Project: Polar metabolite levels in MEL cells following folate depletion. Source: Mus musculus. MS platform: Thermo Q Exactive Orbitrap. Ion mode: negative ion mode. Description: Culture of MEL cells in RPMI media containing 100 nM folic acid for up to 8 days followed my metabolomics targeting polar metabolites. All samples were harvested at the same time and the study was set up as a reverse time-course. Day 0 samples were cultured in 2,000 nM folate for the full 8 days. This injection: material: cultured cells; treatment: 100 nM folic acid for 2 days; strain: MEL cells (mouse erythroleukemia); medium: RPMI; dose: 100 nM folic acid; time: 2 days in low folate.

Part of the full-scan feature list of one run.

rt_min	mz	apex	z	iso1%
3.59	188.940	2.6e5	-	-
3.59	281.090	1.4e5	-	-
3.59	105.936	1.2e5	-	-
3.59	132.868	1.2e5	-	-
3.59	342.168	5.2e4	-	-
3.59	174.955	4.6e4	-	-
3.59	184.062	3.3e4	-	-
3.59	203.020	3.3e4	-	-
3.61	114.937	4.5e5	-	-
3.61	96.978	4.4e5	-	-
3.61	135.945	3.5e5	-	-
3.61	98.025	2.6e5	-	-
3.61	170.997	8.9e4	-	-
3.61	244.906	7.4e4	-	-
3.61	257.925	3.6e4	-	-
3.61	140.036	3.5e4	-	-
3.61	165.056	3.4e4	-	-
3.61	401.085	3.2e4	-	-
3.61	198.078	3.1e4	-	-
3.64	227.068	6.1e5	1	12
3.64	290.064	4.9e5	1	10
3.64	263.045	3.8e5	1	12
3.64	249.050	2.3e5	-	-
3.64	138.056	7.4e4	-	-
3.64	134.974	5.8e4	-	-
3.64	289.043	5.3e4	-	-
3.64	265.024	4.5e4	-	-
3.64	277.120	4.4e4	-	-
3.64	154.960	3.5e4	-	-
3.66	232.925	3.7e5	-	-
3.66	132.057	1.5e5	-	-
3.66	310.903	1.2e5	-	-
3.66	370.870	1.0e5	-	-
3.66	311.051	8.1e4	-	-
3.66	130.041	5.0e4	-	-
3.66	118.041	4.3e4	-	-
3.66	134.036	4.2e4	-	-
3.66	135.057	4.0e4	-	-
3.66	293.040	3.8e4	-	-
3.69	137.036	1.6e5	-	-
3.69	147.067	1.1e5	-	-
3.69	190.049	4.2e4	-	-
3.71	85.030	5.6e5	-	-
3.71	150.056	1.9e5	-	-
3.71	204.034	5.5e4	-	-
3.71	169.018	4.5e4	-	-
3.71	381.375	4.1e4	-	-
3.71	268.047	3.6e4	-	-
3.74	159.067	2.3e5	-	-
3.74	143.035	5.3e4	-	-
3.76	95.006	3.9e4	-	-
3.78	135.946	3.5e5	-	-
3.78	191.083	1.6e5	-	-
3.78	144.067	5.7e4	-	-
3.78	213.012	5.0e4	-	-
3.78	234.151	3.4e4	-	-
3.78	194.046	3.1e4	-	-
3.81	166.052	2.1e5	-	-
3.81	239.079	2.0e5	1	10
3.81	177.023	7.8e4	-	-
3.81	177.093	3.4e4	-	-
3.83	133.992	1.0e5	-	-
3.83	250.948	6.2e4	-	-
3.83	129.024	3.4e4	-	-
3.86	125.900	9.0e4	-	-
3.86	349.243	4.3e4	-	-
3.86	127.040	4.3e4	-	-
3.86	162.078	3.4e4	-	-
3.86	174.078	3.3e4	-	-
3.88	96.978	4.8e5	-	-
3.88	192.034	3.5e5	-	-
3.88	248.081	5.7e4	-	-
3.88	124.041	5.3e4	-	-
3.88	220.888	5.0e4	-	-
3.88	129.024	4.4e4	-	-
3.88	275.168	4.4e4	-	-
3.88	91.030	3.9e4	-	-
3.88	226.109	3.9e4	-	-
3.88	173.046	3.1e4	-	-
3.88	239.093	3.1e4	-	-
3.91	182.932	1.1e5	-	-
3.91	272.126	1.0e5	-	-
3.91	139.976	5.1e4	-	-
3.91	284.126	4.0e4	-	-
3.91	260.929	3.6e4	-	-
3.91	91.040	3.6e4	-	-
3.91	140.072	3.2e4	-	-
3.93	198.955	1.4e5	-	-
3.93	252.088	1.3e5	-	-
3.93	122.025	8.9e4	-	-
3.93	220.937	7.3e4	-	-
3.93	336.871	3.3e4	-	-
3.95	298.915	8.5e4	-	-
3.95	136.041	7.1e4	-	-
3.95	261.150	4.6e4	-	-
3.98	185.010	1.2e5	-	-
3.98	114.056	7.1e4	-	-
3.98	320.897	6.5e4	-	-
3.98	206.950	5.0e4	-	-
3.98	200.943	4.7e4	-	-
3.98	191.108	4.4e4	-	-
3.98	764.528	4.2e4	-	-
3.98	213.114	3.5e4	-	-
3.98	154.051	3.3e4	-	-
3.98	78.967	3.2e4	-	-
4.00	204.067	1.8e5	1	12
4.00	95.012	3.9e4	-	-
4.00	355.200	3.9e4	-	-
4.03	309.281	3.2e4	-	-
4.05	125.901	9.8e4	-	-
4.05	184.968	9.1e4	-	-
4.05	155.072	9.1e4	-	-
4.05	228.932	8.1e4	-	-
4.05	162.024	7.8e4	-	-
4.05	462.193	7.1e4	-	-
4.05	144.112	3.2e4	-	-
4.08	115.040	3.4e5	-	-
4.08	146.966	3.8e4	-	-
4.08	206.164	3.1e4	-	-
4.10	187.109	1.1e5	-	-
4.10	267.146	3.4e4	-	-
4.10	94.985	3.3e4	-	-
4.12	249.064	1.1e5	-	-
4.15	245.031	1.2e5	-	-
4.15	125.900	1.0e5	-	-
4.15	266.152	6.3e4	-	-
4.15	179.036	6.3e4	-	-
4.15	197.959	4.5e4	-	-
4.15	215.013	4.4e4	-	-
4.15	127.004	3.7e4	-	-
4.17	232.925	6.3e5	-	-
4.17	201.089	5.0e5	1	9
4.17	132.057	3.9e5	-	-
4.17	132.013	3.6e5	-	-
4.17	163.063	2.2e5	-	-
4.17	145.052	2.1e5	-	-
4.17	194.941	1.9e5	-	-
4.17	173.958	1.5e5	-	-
4.17	186.078	9.6e4	-	-
4.17	212.003	8.0e4	-	-
4.17	130.041	7.5e4	-	-
4.17	138.068	5.9e4	-	-
4.17	254.698	3.9e4	-	-
4.17	210.114	3.2e4	-	-
4.20	256.095	1.0e5	-	-
4.20	302.137	3.5e4	-	-
4.20	395.391	3.5e4	-	-
4.22	87.009	5.7e5	-	-
4.22	460.332	4.1e4	-	-
4.22	198.151	3.2e4	-	-
4.22	235.135	3.1e4	-	-
4.25	103.040	1.3e5	-	-
4.25	258.922	1.1e5	-	-
4.25	262.130	8.6e4	-	-
4.25	150.043	4.7e4	-	-
4.25	214.833	3.5e4	-	-
4.25	260.929	3.1e4	-	-
4.27	257.925	3.6e4	-	-
4.30	220.029	5.8e4	-	-
4.30	165.093	3.9e4	-	-
4.32	134.062	2.4e5	-	-
4.32	175.063	6.3e4	-	-
4.32	265.036	5.9e4	-	-
4.32	327.191	4.5e4	-	-
4.32	227.166	3.9e4	-	-
4.32	226.109	3.2e4	-	-
4.32	130.015	3.2e4	-	-
4.34	189.035	3.8e5	-	-
4.34	248.974	8.4e4	-	-
4.34	153.067	5.1e4	-	-
4.34	268.237	3.8e4	-	-
4.37	103.004	5.0e5	-	-
4.37	155.047	9.9e4	-	-
4.37	276.933	5.4e4	-	-
4.37	129.025	5.1e4	-	-
4.39	125.900	9.7e4	-	-
4.39	94.984	9.5e4	-	-
4.39	314.137	8.1e4	-	-
4.39	314.031	7.4e4	-	-
4.39	141.007	4.9e4	-	-
4.39	153.020	4.7e4	-	-
4.39	207.140	3.6e4	-	-
4.42	130.932	3.0e5	-	-
4.42	133.016	6.7e4	-	-
4.42	219.101	4.5e4	-	-
4.42	213.150	4.4e4	-	-
4.42	92.026	3.5e4	-	-
4.42	96.009	3.4e4	-	-
4.42	145.984	3.2e4	-	-
4.44	85.030	6.2e5	-	-
4.44	135.945	3.8e5	-	-
4.44	240.086	2.4e5	-	-
4.44	94.978	1.1e5	-	-
4.44	177.041	9.4e4	-	-
4.44	392.121	7.0e4	-	-
4.44	129.015	4.9e4	-	-
4.44	256.060	4.6e4	-	-
4.44	94.950	4.2e4	-	-
4.44	220.147	4.2e4	-	-
4.44	371.976	3.9e4	-	-
